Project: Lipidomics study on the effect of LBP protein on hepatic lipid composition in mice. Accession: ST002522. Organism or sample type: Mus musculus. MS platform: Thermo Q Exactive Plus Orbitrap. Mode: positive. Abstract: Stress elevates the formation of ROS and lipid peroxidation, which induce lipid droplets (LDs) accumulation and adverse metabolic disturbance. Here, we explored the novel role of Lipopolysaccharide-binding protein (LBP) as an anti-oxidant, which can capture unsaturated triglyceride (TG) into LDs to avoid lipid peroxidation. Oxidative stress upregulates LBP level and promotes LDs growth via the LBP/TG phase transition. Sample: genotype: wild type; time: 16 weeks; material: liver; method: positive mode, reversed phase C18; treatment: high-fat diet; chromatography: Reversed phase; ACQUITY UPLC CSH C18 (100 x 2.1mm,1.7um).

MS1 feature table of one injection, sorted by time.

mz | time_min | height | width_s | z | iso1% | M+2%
337.2748 | 15.42 | 2.9e5 | 7 | - | - | -
1505.4390 | 15.42 | 2.9e5 | 8 | 2 | 94 | -
864.7108 | 15.42 | 2.8e5 | 8 | 1 | 57 | -
934.8112 | 15.42 | 2.8e5 | 7 | 1 | 74 | -
210.0805 | 15.42 | 2.2e5 | 8 | - | - | -
210.1345 | 15.42 | 2.1e5 | 13 | - | - | -
760.5880 | 15.42 | 1.6e5 | 10 | - | - | -
664.4606 | 15.42 | 1.5e5 | 22 | - | - | -
734.6693 | 15.42 | 1.5e5 | 8 | - | - | -
236.1684 | 15.42 | 1.5e5 | 14 | - | - | -
1502.4318 | 15.42 | 1.5e5 | 5 | 2 | 131 | -
1513.4240 | 15.42 | 1.4e5 | 7 | - | - | -
231.1238 | 15.42 | 1.3e5 | 112 | - | - | -
642.6064 | 15.42 | 1.3e5 | 14 | - | - | -
923.8861 | 15.42 | 1.2e5 | 14 | - | - | -
782.5725 | 15.42 | 1.2e5 | 13 | - | - | -
1492.4371 | 15.42 | 1.2e5 | 5 | - | - | -
758.5727 | 15.42 | 1.2e5 | 5 | - | - | -
271.1914 | 15.42 | 1.1e5 | 49 | - | - | -
257.1759 | 15.42 | 1.1e5 | 216 | - | - | -
915.7865 | 15.42 | 1.0e5 | 24 | - | - | -
1593.8712 | 15.42 | 1.0e5 | 7 | - | - | -
942.7584 | 15.44 | 1.6e6 | 11 | 1 | 72 | -
712.6482 | 15.44 | 3.3e5 | 10 | 1 | 47 | -
907.8548 | 15.44 | 3.0e5 | 14 | - | - | -
1525.8862 | 15.44 | 2.7e5 | 7 | 1 | 74 | -
1480.9461 | 15.44 | 2.5e5 | 5 | - | - | -
269.2485 | 15.44 | 2.2e5 | 61 | - | - | -
1516.4267 | 15.44 | 1.5e5 | 5 | - | - | -
912.7680 | 15.44 | 1.4e5 | 7 | - | - | -
862.7522 | 15.44 | 1.3e5 | 11 | - | - | -
241.1808 | 15.44 | 1.1e5 | 43 | - | - | -
415.2129 | 15.44 | 1.1e5 | 32 | - | - | -
552.5092 | 15.44 | 1.0e5 | 19 | - | - | -
500.3243 | 15.44 | 9.8e4 | 11 | - | - | -
738.6640 | 15.47 | 1.1e6 | 7 | 1 | 44 | 18
1515.9287 | 15.47 | 5.2e5 | 10 | 1 | 87 | -
1483.9581 | 15.47 | 1.8e5 | 5 | - | - | -
822.7578 | 15.47 | 1.2e5 | 8 | - | - | -
937.9032 | 15.47 | 9.8e4 | 11 | - | - | -
